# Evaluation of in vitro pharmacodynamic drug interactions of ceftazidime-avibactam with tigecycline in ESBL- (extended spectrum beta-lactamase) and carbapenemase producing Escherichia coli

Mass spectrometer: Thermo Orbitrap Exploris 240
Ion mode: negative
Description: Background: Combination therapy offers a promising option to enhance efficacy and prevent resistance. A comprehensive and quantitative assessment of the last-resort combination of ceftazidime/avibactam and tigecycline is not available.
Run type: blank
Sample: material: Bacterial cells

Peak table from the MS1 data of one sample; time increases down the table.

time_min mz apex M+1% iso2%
0.47 187.074 3.6e4 - -
0.47 94.005 3.6e4 - -
0.47 238.085 3.5e4 - -
0.47 254.116 3.5e4 - -
0.47 190.062 3.3e4 - -
0.50 65.015 8.1e5 - -
0.50 145.052 2.2e5 - -
0.50 197.084 5.8e4 - -
0.50 243.100 5.5e4 - -
0.50 251.105 5.2e4 - -
0.50 229.084 3.1e4 - -
0.50 199.063 3.0e4 - -
0.51 106.041 1.8e6 16 -
0.52 61.018 1.9e6 - -
0.53 83.025 1.1e6 - -
0.53 109.041 5.8e5 - -
0.53 107.036 5.1e5 - -
0.53 91.030 5.1e5 5 -
0.53 124.052 3.3e5 - -
0.53 132.057 3.3e5 - -
0.53 130.041 2.8e5 - -
0.53 92.026 2.5e5 - -
0.53 133.052 2.4e5 - -
0.53 118.041 2.1e5 - -
0.53 131.036 2.1e5 - -
0.53 105.046 1.8e5 - -
0.53 82.030 1.7e5 - -
0.53 148.052 1.5e5 - -
0.53 97.041 1.4e5 - -
0.53 110.036 1.2e5 - -
0.53 136.052 1.2e5 - -
0.53 138.067 1.2e5 - -
0.53 107.025 1.0e5 - -
0.53 122.036 9.8e4 - -
0.53 116.026 9.0e4 - -
0.53 96.057 8.7e4 - -
0.53 158.073 5.9e4 - -
0.53 174.067 5.4e4 - -
0.53 121.041 5.4e4 - -
0.53 158.047 4.4e4 - -
0.53 241.085 3.9e4 - -
0.53 146.036 3.4e4 - -
0.53 160.071 3.2e4 - -
0.53 159.031 3.1e4 - -
0.53 119.062 3.0e4 - -
0.53 135.068 2.7e4 - -
0.53 146.056 2.6e4 - -
0.55 80.025 3.0e4 - -
0.55 125.036 3.0e4 - -
0.57 60.020 4.2e4 - -
0.57 176.083 3.7e4 - -
0.57 206.933 2.6e4 - -
0.58 321.101 2.7e4 - -
0.59 195.068 2.9e4 - -
0.60 157.052 2.9e5 - -
0.60 159.068 2.5e5 - -
0.60 163.063 2.4e5 - -
0.60 120.057 2.1e5 - -
0.60 172.063 1.6e5 - -
0.60 121.052 1.4e5 - -
0.60 131.036 1.3e5 - -
0.60 65.999 1.2e5 - -
0.60 175.063 1.2e5 - -
0.60 200.094 1.1e5 - -
0.60 134.036 1.1e5 - -
0.60 150.067 1.1e5 - -
0.60 144.057 9.6e4 - -
0.60 189.078 9.4e4 - -
0.60 190.074 7.8e4 - -
0.60 202.074 7.8e4 - -
0.60 104.026 7.4e4 - -
0.60 161.047 5.5e4 - -
0.60 106.044 4.3e4 - -
0.60 178.062 3.7e4 - -
0.61 216.089 9.4e4 - -
0.61 185.084 9.0e4 - -
0.61 252.100 6.4e4 - -
0.61 146.073 6.4e4 - -
0.61 187.063 6.2e4 - -
0.61 204.935 5.8e4 - -
0.61 107.038 5.3e4 - -
0.61 199.074 5.1e4 - -
0.61 73.031 4.8e4 - -
0.61 188.058 3.8e4 - -
0.61 106.026 2.6e4 - -
0.64 134.060 4.3e4 - -
0.65 66.010 1.4e5 - -
0.65 90.010 1.3e5 - -
0.67 637.535 2.4e5 51 18
0.67 91.022 1.3e5 - -
0.67 485.069 5.0e4 - -
0.67 196.972 3.9e4 - -
0.67 489.278 3.4e4 - -
0.68 598.516 1.8e6 11 -
0.68 626.548 1.8e6 30 5
0.68 563.552 1.7e5 41 -
0.68 473.283 1.2e5 40 -
0.68 637.552 9.2e4 - -
0.68 61.987 5.6e4 - -
0.68 473.400 5.4e4 - -
0.68 99.020 4.7e4 - -
0.68 84.029 4.4e4 - -
0.68 66.503 4.0e4 - -
0.68 640.527 3.8e4 - -
0.68 69.617 3.7e4 - -
0.68 66.284 3.7e4 - -
0.68 73.038 3.3e4 - -
0.68 545.462 3.1e4 - -
0.68 639.520 2.9e4 - -
0.68 98.036 2.7e4 - -
0.69 651.604 1.1e6 48 11
0.69 609.557 6.4e5 38 8
0.69 581.526 5.7e5 36 8
0.69 600.533 4.7e5 - -
0.69 601.525 3.8e5 39 -
0.69 654.579 3.6e5 53 15
0.69 567.511 3.6e5 26 -
0.69 637.589 2.1e5 43 -
0.69 535.521 1.9e5 43 -
0.69 66.172 1.5e5 - -
0.69 123.057 1.5e5 - -
0.69 351.233 1.4e5 25 -
0.69 69.287 1.4e5 - -
0.69 147.068 1.4e5 - -
0.69 131.036 1.4e5 - -
0.69 570.485 1.3e5 - -
0.69 543.466 1.0e5 - -
0.69 629.556 9.9e4 - -
0.69 136.863 6.3e4 - -
0.69 539.480 5.9e4 - -
0.69 606.558 5.2e4 - -
0.69 553.495 4.3e4 - -
0.69 665.584 3.4e4 - -
0.70 166.041 2.1e5 - -
0.70 396.219 1.8e5 32 -
0.70 149.010 1.4e5 - -
0.70 578.527 5.9e4 - -
0.70 591.584 4.2e4 - -
0.70 69.398 3.2e4 - -
0.71 314.078 3.8e5 - -
0.71 250.145 9.0e4 - -
0.71 160.936 8.8e4 - -
0.71 299.044 5.5e4 - -
0.71 497.327 4.0e4 - -
0.71 484.401 3.3e4 - -
0.72 412.344 4.5e5 25 -
0.72 317.140 3.0e5 22 -
0.72 171.068 2.9e5 - -
0.72 85.030 2.7e5 - -
0.72 426.359 1.5e5 34 -
0.72 225.090 1.2e5 - -
0.72 213.090 1.1e5 - -
0.72 415.307 5.3e4 - -
0.72 225.062 3.3e4 - -
0.73 167.837 5.1e5 - -
0.73 91.022 3.3e5 - -
0.73 171.832 1.7e5 - -
0.73 361.260 5.0e4 - -
0.73 613.507 4.6e4 - -
0.74 211.134 6.5e5 13 -
0.74 134.895 6.1e5 - -
0.74 297.047 4.6e5 - -
0.74 453.395 3.7e5 30 -
0.74 389.292 2.4e5 37 -
0.74 322.166 2.4e5 - -
0.74 353.343 2.3e5 - -
0.74 430.354 2.1e5 - -
0.74 417.323 2.1e5 24 -
0.74 337.312 2.0e5 24 -
0.74 233.155 1.6e5 - -
0.74 428.339 1.5e5 - -
0.74 305.249 1.3e5 - -
0.74 410.328 1.3e5 32 -
0.74 136.863 8.8e4 - -
0.74 371.067 6.9e4 - -
0.74 448.320 6.1e4 - -
0.74 191.108 5.7e4 - -
0.74 395.263 5.5e4 - -
0.74 544.470 5.1e4 - -
0.74 153.869 4.4e4 - -
0.75 571.498 1.5e6 33 33
0.75 240.059 1.3e6 6 9
0.75 599.530 1.2e6 - -
0.75 120.901 1.2e6 - -
0.75 293.180 1.0e6 - -
0.75 337.206 7.7e5 13 -
0.75 224.028 5.8e5 - -
0.75 381.232 4.5e5 22 -
0.75 367.359 4.4e5 23 -
0.75 321.211 4.1e5 14 -
0.75 425.258 3.9e5 23 -
0.75 379.253 3.3e5 - -
0.75 303.233 3.2e5 20 -
0.75 627.562 3.0e5 42 -
0.75 92.928 2.7e5 - -
0.75 245.072 2.3e5 - -
0.75 262.075 2.2e5 - -
0.75 349.242 2.2e5 - -
0.75 701.493 2.1e5 - -
0.75 205.160 2.1e5 - -
0.75 417.211 2.0e5 43 -
0.75 425.364 2.0e5 32 25
0.75 297.280 2.0e5 - -
0.75 94.925 1.9e5 - -
0.75 383.143 1.8e5 - -
0.75 381.374 1.8e5 24 -
0.75 397.159 1.7e5 - -
0.75 406.310 1.7e5 - -
0.75 365.237 1.6e5 - -
0.75 395.390 1.6e5 - -
0.75 439.380 1.5e5 - -
0.75 447.064 1.4e5 - -
0.75 388.299 1.3e5 - -
0.75 513.310 1.2e5 - -
0.75 489.325 1.2e5 - -
0.75 225.150 1.2e5 - -
0.75 409.264 1.1e5 - -
0.75 162.020 1.1e5 - -
0.75 381.248 1.1e5 - -
0.75 411.348 1.0e5 - -
0.75 330.919 1.0e5 - -
0.75 489.372 9.8e4 - -
0.75 408.307 9.7e4 - -
0.75 349.056 9.5e4 - -
0.75 295.264 9.5e4 - -
0.75 404.294 9.3e4 - -
0.75 453.290 9.2e4 - -
0.75 467.411 8.6e4 - -
0.75 298.047 8.3e4 - -
0.75 700.486 7.7e4 - -
0.75 507.279 7.5e4 - -
0.75 367.232 7.4e4 - -
0.75 276.978 7.2e4 - -
0.75 246.075 7.1e4 - -
0.75 687.478 7.1e4 - -
0.75 298.130 6.7e4 - -
0.75 110.899 6.6e4 - -
0.75 170.092 6.6e4 - -
0.75 295.175 6.4e4 - -
0.75 481.333 6.3e4 - -
0.75 367.213 5.6e4 - -
0.75 385.141 5.5e4 - -
0.75 220.971 5.3e4 - -
0.75 603.532 5.3e4 - -
0.75 481.427 5.3e4 - -
0.75 497.093 5.1e4 - -
0.75 260.059 5.0e4 - -
0.75 465.305 5.0e4 - -
0.75 315.082 4.8e4 - -
0.75 630.560 4.6e4 - -
0.75 396.349 4.0e4 - -
0.75 385.102 4.0e4 - -
0.75 791.760 4.0e4 - -
0.75 384.313 3.6e4 - -
0.76 309.174 1.7e6 12 -
0.76 353.201 1.0e6 19 -
0.76 269.249 7.6e5 18 -
0.76 351.221 7.2e5 17 76
0.76 397.227 5.7e5 21 -
0.76 249.150 5.1e5 - -
0.76 279.233 4.6e5 24 -
0.76 397.206 2.5e5 24 -
0.76 485.279 2.3e5 17 -
0.76 469.284 1.7e5 - -
0.76 277.062 1.5e5 - -
0.76 373.046 1.5e5 - -
0.76 285.171 1.4e5 - -
0.76 397.333 1.0e5 33 -
0.76 108.902 1.0e5 - -
0.76 130.957 9.6e4 - -
0.76 413.133 9.6e4 - -
0.76 63.809 9.4e4 - -
0.76 146.025 8.5e4 - -
0.76 193.087 7.3e4 - -
0.76 399.117 7.3e4 - -
0.76 426.323 6.7e4 - -
0.76 511.473 5.8e4 - -
0.76 391.250 5.5e4 - -
0.76 247.170 5.5e4 - -
0.76 263.083 5.2e4 - -
0.76 185.118 5.1e4 - -
0.76 645.130 4.9e4 - -
0.76 219.176 4.9e4 - -
0.76 180.067 3.7e4 - -
0.77 267.233 4.1e5 18 -
0.77 461.294 3.1e5 29 -
0.77 241.145 2.7e5 - -
0.77 171.103 2.2e5 - -
0.77 199.134 1.6e5 - -
0.77 383.317 9.4e4 - -
0.77 287.223 8.9e4 - -
0.77 393.268 8.2e4 - -
0.77 187.098 7.8e4 - -
0.77 354.346 4.3e4 - -
0.77 300.026 3.8e4 - -
0.77 365.268 3.2e4 - -
0.78 241.217 1.1e6 18 -
0.78 253.217 9.7e5 15 11
0.78 441.253 3.5e5 25 -
0.78 337.237 1.6e5 - -
0.78 529.305 1.2e5 - -
0.78 395.190 1.1e5 - -
0.78 573.331 1.0e5 - -
0.78 122.898 9.6e4 - -
0.78 369.302 8.9e4 - -
0.78 327.291 8.3e4 - -
0.78 499.364 7.4e4 - -
0.78 399.218 6.9e4 - -
0.78 323.169 6.7e4 - -
0.78 337.185 5.7e4 - -
0.78 411.385 5.2e4 - -
0.78 355.286 4.6e4 - -
0.78 355.322 4.5e4 - -
0.78 305.216 4.1e4 - -
0.78 387.052 4.0e4 - -
0.78 485.349 3.6e4 - -
0.78 375.258 3.6e4 - -
0.80 297.153 1.2e6 16 6
0.80 328.169 2.2e5 18 33
0.80 239.202 1.5e5 - -
0.80 133.052 8.0e4 - -
0.80 355.196 5.9e4 - -
0.80 557.336 5.2e4 - -
0.81 225.186 1.5e5 - -
0.81 444.334 6.3e4 - -
0.81 327.254 4.3e4 - -
0.81 733.503 4.1e4 - -
0.81 397.369 3.5e4 - -
0.81 273.207 3.2e4 - -
0.82 213.186 5.2e5 11 -
0.82 225.062 3.1e5 - -
0.82 747.518 1.8e5 59 -
0.82 167.038 1.5e5 - -
0.82 255.290 1.4e5 - -
0.82 719.487 1.0e5 51 -
0.82 166.044 9.5e4 - -
0.82 773.533 9.5e4 57 -
0.82 192.912 3.5e4 - -
0.82 132.900 3.4e4 - -
0.82 443.302 2.9e4 - -
0.83 297.244 3.4e5 24 -
0.83 277.181 3.2e5 19 -
0.83 295.228 1.1e5 - -
0.83 353.014 8.7e4 - -
0.83 313.239 7.1e4 - -
0.83 745.502 6.2e4 - -
0.83 293.212 6.1e4 - -
0.83 341.306 5.2e4 - -
0.83 311.260 3.5e4 - -
0.84 199.171 1.7e6 11 -
0.84 282.098 6.2e5 17 -
0.84 269.212 3.4e5 14 -
0.84 297.171 2.9e5 - -
0.84 299.259 1.7e5 - -
0.84 209.085 7.8e4 - -
0.84 223.134 7.4e4 - -
0.84 235.065 6.3e4 - -
0.84 433.333 5.6e4 - -
0.85 185.155 6.6e5 12 -
0.85 271.228 3.6e5 15 -
0.85 313.202 2.7e5 - -
0.85 257.140 1.7e5 - -
0.85 332.174 1.2e5 50 -
0.85 197.155 1.2e5 - -
0.85 464.251 5.2e4 - -
0.85 283.228 5.0e4 - -
0.85 165.056 3.7e4 - -
0.85 96.009 3.7e4 - -
0.85 212.137 3.2e4 - -
0.85 275.165 3.1e4 - -
0.86 239.129 5.9e5 11 -
0.86 374.183 2.8e5 18 -
0.86 267.197 2.5e5 - -
0.86 195.139 2.5e5 - -
0.86 347.164 2.2e5 - -
0.86 279.091 1.9e5 - -
0.86 321.171 1.5e5 - -
0.86 317.212 1.5e5 - -
0.86 151.040 1.4e5 - -
0.86 255.124 1.3e5 - -
0.86 315.197 1.2e5 - -
0.86 333.207 1.1e5 28 -
0.86 277.145 9.7e4 - -
0.86 183.139 9.1e4 - -
0.86 169.087 8.7e4 - -
0.86 225.008 6.3e4 - -
0.86 285.244 5.8e4 - -
0.86 247.170 5.7e4 - -
0.86 168.030 5.2e4 - -
0.86 257.212 5.2e4 - -
0.86 299.223 3.5e4 - -
0.87 329.153 1.2e6 16 31
0.87 236.106 6.5e5 15 -
0.87 221.155 6.2e5 14 -
0.87 716.523 5.5e5 40 11
0.87 688.492 4.8e5 40 -
0.87 209.155 3.8e5 14 -
0.87 356.172 3.2e5 20 -
0.87 237.113 2.9e5 - -
0.87 742.539 2.7e5 38 -
